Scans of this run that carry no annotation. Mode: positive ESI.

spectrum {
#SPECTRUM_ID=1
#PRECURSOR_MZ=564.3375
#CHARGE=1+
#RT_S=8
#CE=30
m/z              интенсивность
=================================
60.115           0.437
80.067           0.414
87.859           0.428
88.112           1.000
90.461           0.422
151.406          0.494
196.458          0.461
}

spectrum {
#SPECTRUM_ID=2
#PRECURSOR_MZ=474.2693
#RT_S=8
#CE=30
m/z              интенсивность
=================================
59.337           0.358
63.347           0.367
69.159           0.405
78.145           0.353
88.112           1.000
92.141           0.461
118.790          0.417
130.670          0.372
135.386          0.377
184.042          0.504
286.380          0.445
373.848          0.417
}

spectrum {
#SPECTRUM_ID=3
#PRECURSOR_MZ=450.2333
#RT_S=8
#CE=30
m/z              интенсивность
=================================
73.008           0.314
88.112           1.000
97.064           0.428
99.043           0.281
165.215          0.254
205.897          0.310
434.297          0.328
}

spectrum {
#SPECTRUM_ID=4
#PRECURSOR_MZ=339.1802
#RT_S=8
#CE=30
m/z              интенсивность
=================================
103.929          0.624
118.863          0.596
146.969          0.675
147.076          0.650
209.078          1.000
}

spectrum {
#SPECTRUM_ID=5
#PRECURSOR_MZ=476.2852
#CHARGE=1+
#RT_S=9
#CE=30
m/z              интенсивность
=================================
88.112           1.000
257.893          0.484
281.027          0.463
354.799          0.506
}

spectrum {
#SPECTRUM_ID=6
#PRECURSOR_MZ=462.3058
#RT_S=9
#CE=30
m/z              интенсивность
=================================
88.112           1.000
97.065           0.680
98.032           0.391
99.044           0.419
282.042          0.299
348.360          0.346
}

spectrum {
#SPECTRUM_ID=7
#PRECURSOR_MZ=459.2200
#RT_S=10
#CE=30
m/z              интенсивность
=================================
102.128          0.901
238.901          0.742
292.116          1.000
444.789          0.835
}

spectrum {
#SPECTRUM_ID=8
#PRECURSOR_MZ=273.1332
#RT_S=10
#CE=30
m/z              интенсивность
=================================
57.119           0.826
83.100           1.000
115.256          0.940
}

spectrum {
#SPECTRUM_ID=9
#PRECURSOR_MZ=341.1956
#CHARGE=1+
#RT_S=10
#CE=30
m/z              интенсивность
=================================
107.085          1.000
123.042          0.997
}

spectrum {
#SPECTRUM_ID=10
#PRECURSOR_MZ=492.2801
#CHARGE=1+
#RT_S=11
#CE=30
m/z              интенсивность
=================================
74.096           0.529
87.906           0.562
88.112           1.000
143.174          0.457
266.952          0.539
291.842          0.499
}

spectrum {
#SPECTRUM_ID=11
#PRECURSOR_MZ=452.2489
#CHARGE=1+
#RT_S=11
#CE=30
m/z              интенсивность
=================================
95.105           0.969
97.065           1.000
256.945          0.972
356.741          0.906
}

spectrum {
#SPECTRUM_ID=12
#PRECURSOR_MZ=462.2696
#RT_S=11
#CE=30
m/z              интенсивность
=================================
59.060           0.432
88.112           1.000
99.044           0.505
102.128          0.643
131.071          0.376
169.805          0.393
442.057          0.347
}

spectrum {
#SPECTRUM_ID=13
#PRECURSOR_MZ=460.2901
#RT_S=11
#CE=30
m/z              интенсивность
=================================
66.989           0.359
88.112           1.000
177.787          0.398
331.986          0.467
}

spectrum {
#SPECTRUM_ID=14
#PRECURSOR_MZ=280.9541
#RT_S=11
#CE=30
m/z              интенсивность
=================================
104.992          1.000
109.101          0.123
}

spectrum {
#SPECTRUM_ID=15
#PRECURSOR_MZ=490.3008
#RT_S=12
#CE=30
m/z              интенсивность
=================================
88.112           1.000
93.774           0.346
166.528          0.303
187.274          0.308
}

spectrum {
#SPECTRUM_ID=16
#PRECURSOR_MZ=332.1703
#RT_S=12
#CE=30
m/z              интенсивность
=================================
88.112           0.794
90.984           0.549
109.065          0.657
169.088          1.000
177.012          0.542
241.982          0.571
304.339          0.539
}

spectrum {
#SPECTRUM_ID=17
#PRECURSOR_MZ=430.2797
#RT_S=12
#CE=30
m/z              интенсивность
=================================
88.112           1.000
105.946          0.301
157.932          0.344
402.440          0.292
}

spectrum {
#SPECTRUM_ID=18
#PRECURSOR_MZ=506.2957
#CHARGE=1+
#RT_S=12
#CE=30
m/z              интенсивность
=================================
65.094           0.281
67.094           0.304
88.112           1.000
95.923           0.315
129.937          0.371
137.096          0.468
215.793          0.281
}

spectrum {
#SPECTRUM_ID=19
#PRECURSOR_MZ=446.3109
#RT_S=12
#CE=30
m/z              интенсивность
=================================
59.060           0.299
88.112           1.000
102.127          0.307
363.094          0.232
}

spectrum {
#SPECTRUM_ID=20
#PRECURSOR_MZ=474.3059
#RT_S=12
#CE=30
m/z              интенсивность
=================================
88.112           1.000
101.052          0.410
102.127          0.417
103.014          0.348
165.859          0.463
386.922          0.401
}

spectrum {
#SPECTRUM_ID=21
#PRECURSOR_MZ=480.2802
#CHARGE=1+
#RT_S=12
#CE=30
m/z              интенсивность
=================================
74.683           0.879
82.386           0.915
88.111           1.000
159.538          0.844
}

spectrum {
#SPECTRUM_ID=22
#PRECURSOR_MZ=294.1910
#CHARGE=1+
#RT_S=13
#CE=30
m/z              интенсивность
=================================
61.808           0.967
90.566           0.879
117.018          1.000
138.419          0.977
}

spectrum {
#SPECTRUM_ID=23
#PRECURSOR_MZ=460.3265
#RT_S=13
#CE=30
m/z              интенсивность
=================================
88.112           1.000
97.917           0.612
102.128          0.718
113.060          0.628
}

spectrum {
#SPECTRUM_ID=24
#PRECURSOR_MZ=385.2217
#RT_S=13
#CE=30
m/z              интенсивность
=================================
93.903           0.543
97.065           0.730
109.065          0.603
123.042          1.000
139.925          0.779
221.120          0.588
}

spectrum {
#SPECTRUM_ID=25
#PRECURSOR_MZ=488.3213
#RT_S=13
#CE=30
m/z              интенсивность
=================================
59.060           0.347
88.112           1.000
92.083           0.333
192.942          0.289
}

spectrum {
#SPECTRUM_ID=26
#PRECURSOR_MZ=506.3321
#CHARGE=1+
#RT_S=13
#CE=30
m/z              интенсивность
=================================
77.693           0.270
82.535           0.259
88.112           1.000
99.044           0.420
265.526          0.334
265.563          0.296
}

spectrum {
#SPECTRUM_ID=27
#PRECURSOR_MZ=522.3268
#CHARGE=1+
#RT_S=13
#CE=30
m/z              интенсивность
=================================
82.313           0.894
88.112           0.927
99.044           1.000
123.080          0.971
124.375          0.784
144.449          0.792
}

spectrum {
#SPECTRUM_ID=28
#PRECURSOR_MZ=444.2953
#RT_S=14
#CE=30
m/z              интенсивность
=================================
52.023           0.371
88.112           1.000
90.028           0.366
381.700          0.363
385.744          0.385
}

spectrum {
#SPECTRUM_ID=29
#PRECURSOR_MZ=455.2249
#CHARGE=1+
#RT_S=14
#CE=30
m/z              интенсивность
=================================
59.061           0.972
61.913           0.789
64.953           1.000
69.040           0.784
150.134          0.795
253.109          0.796
}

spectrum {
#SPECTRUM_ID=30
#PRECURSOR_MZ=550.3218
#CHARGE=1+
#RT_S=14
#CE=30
m/z              интенсивность
=================================
59.060           0.921
88.112           1.000
}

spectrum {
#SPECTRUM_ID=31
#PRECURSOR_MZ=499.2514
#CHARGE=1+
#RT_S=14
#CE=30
m/z              интенсивность
=================================
97.078           0.790
113.968          0.906
123.042          1.000
137.097          0.929
}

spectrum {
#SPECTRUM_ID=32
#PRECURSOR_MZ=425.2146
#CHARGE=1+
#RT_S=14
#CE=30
m/z              интенсивность
=================================
56.523           0.832
57.489           0.854
61.693           0.910
64.355           0.832
83.549           0.828
83.570           0.920
94.104           0.875
116.015          1.000
253.482          0.782
425.208          0.986
}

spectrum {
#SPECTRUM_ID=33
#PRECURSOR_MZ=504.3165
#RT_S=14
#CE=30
m/z              интенсивность
=================================
59.060           0.629
88.112           1.000
95.085           0.626
97.064           0.593
138.817          0.569
147.977          0.543
182.157          0.460
}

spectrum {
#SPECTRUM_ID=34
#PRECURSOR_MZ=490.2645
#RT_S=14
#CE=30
m/z              интенсивность
=================================
60.081           0.369
88.112           1.000
99.045           0.411
110.093          0.525
123.080          0.407
128.107          0.408
139.089          0.449
291.783          0.421
317.669          0.442
}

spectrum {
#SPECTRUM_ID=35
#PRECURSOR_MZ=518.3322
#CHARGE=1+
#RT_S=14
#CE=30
m/z              интенсивность
=================================
59.060           0.552
88.112           1.000
224.050          0.571
360.433          0.514
}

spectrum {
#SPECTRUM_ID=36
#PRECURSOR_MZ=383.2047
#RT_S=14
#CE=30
m/z              интенсивность
=================================
99.044           1.000
123.041          0.979
123.081          0.991
137.058          0.949
}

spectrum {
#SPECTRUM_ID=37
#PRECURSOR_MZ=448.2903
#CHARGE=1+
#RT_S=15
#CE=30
m/z              интенсивность
=================================
51.642           0.217
65.713           0.168
88.112           1.000
107.763          0.196
144.198          0.191
240.689          0.176
}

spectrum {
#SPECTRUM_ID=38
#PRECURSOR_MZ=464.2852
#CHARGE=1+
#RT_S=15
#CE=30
m/z              интенсивность
=================================
51.937           0.724
64.974           0.706
65.087           0.685
76.883           0.711
78.111           0.732
82.880           0.700
88.112           0.792
102.063          0.651
113.916          0.703
124.895          0.687
134.887          0.653
136.896          0.697
178.870          0.677
182.817          0.737
190.225          0.686
198.186          0.661
216.219          0.715
237.784          0.671
246.271          0.679
264.011          0.671
285.322          0.686
361.816          0.820
365.055          0.808
381.921          0.722
404.321          1.000
438.386          0.667
438.794          0.683
449.281          0.720
}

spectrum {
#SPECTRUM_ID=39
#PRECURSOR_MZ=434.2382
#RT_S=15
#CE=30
m/z              интенсивность
=================================
88.112           1.000
99.044           0.798
113.061          0.473
251.885          0.498
}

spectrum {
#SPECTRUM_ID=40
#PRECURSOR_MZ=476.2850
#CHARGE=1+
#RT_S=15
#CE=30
m/z              интенсивность
=================================
59.060           1.000
66.345           0.700
97.065           0.742
400.281          0.771
}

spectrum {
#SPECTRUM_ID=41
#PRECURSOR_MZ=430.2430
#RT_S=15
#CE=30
m/z              интенсивность
=================================
74.096           0.216
88.112           1.000
184.102          0.204
405.210          0.221
}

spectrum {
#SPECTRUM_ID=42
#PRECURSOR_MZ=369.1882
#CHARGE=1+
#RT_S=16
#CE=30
m/z              интенсивность
=================================
97.064           0.902
123.042          1.000
209.077          0.815
210.155          0.834
310.326          0.854
360.294          0.951
}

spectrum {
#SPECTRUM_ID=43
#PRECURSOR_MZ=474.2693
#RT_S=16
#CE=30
m/z              интенсивность
=================================
65.273           0.598
88.112           1.000
144.948          0.544
395.213          0.639
}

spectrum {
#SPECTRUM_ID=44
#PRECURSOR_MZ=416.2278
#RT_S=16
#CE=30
m/z              интенсивность
=================================
88.112           1.000
204.011          0.315
229.174          0.323
248.165          0.296
295.256          0.380
373.398          0.309
}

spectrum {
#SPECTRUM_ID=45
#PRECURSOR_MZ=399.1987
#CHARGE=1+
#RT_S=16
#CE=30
m/z              интенсивность
=================================
67.030           0.605
88.112           0.955
97.028           0.656
399.197          1.000
}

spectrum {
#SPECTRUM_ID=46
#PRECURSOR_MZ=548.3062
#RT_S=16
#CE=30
m/z              интенсивность
=================================
74.096           0.751
88.112           1.000
117.082          0.583
227.220          0.510
234.791          0.639
272.888          0.578
526.770          0.607
}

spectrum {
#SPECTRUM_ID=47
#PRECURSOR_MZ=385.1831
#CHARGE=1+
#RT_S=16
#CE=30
m/z              интенсивность
=================================
88.112           1.000
97.065           0.478
123.042          0.850
195.805          0.449
211.833          0.486
255.120          0.614
}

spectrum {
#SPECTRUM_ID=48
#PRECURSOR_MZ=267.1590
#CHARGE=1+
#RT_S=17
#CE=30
m/z              интенсивность
=================================
82.116           0.534
123.081          0.629
169.085          1.000
209.074          0.607
267.155          0.584
}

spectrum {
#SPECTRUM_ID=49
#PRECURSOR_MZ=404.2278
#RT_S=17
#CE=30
m/z              интенсивность
=================================
88.112           1.000
97.065           0.315
172.820          0.276
206.892          0.310
311.288          0.275
}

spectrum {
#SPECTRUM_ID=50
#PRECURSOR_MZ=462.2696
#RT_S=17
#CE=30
m/z              интенсивность
=================================
88.112           1.000
97.065           0.427
149.067          0.385
167.070          0.372
170.222          0.380
183.176          0.359
317.108          0.422
}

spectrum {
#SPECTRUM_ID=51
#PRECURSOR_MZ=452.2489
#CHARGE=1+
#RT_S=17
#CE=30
m/z              интенсивность
=================================
97.065           0.941
118.520          0.918
141.656          0.922
199.647          1.000
443.611          0.905
}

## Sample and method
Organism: Caenorhabditis elegans
MS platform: Thermo Orbitrap ID-X Tribrid
Time: day 1 adult
Material: whole worms (day 1 adults)
Genotype: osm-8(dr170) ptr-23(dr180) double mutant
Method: positive mode lipidomics, C18
Medium: NGM plates with OP50, 51 mM NaCl
Sample: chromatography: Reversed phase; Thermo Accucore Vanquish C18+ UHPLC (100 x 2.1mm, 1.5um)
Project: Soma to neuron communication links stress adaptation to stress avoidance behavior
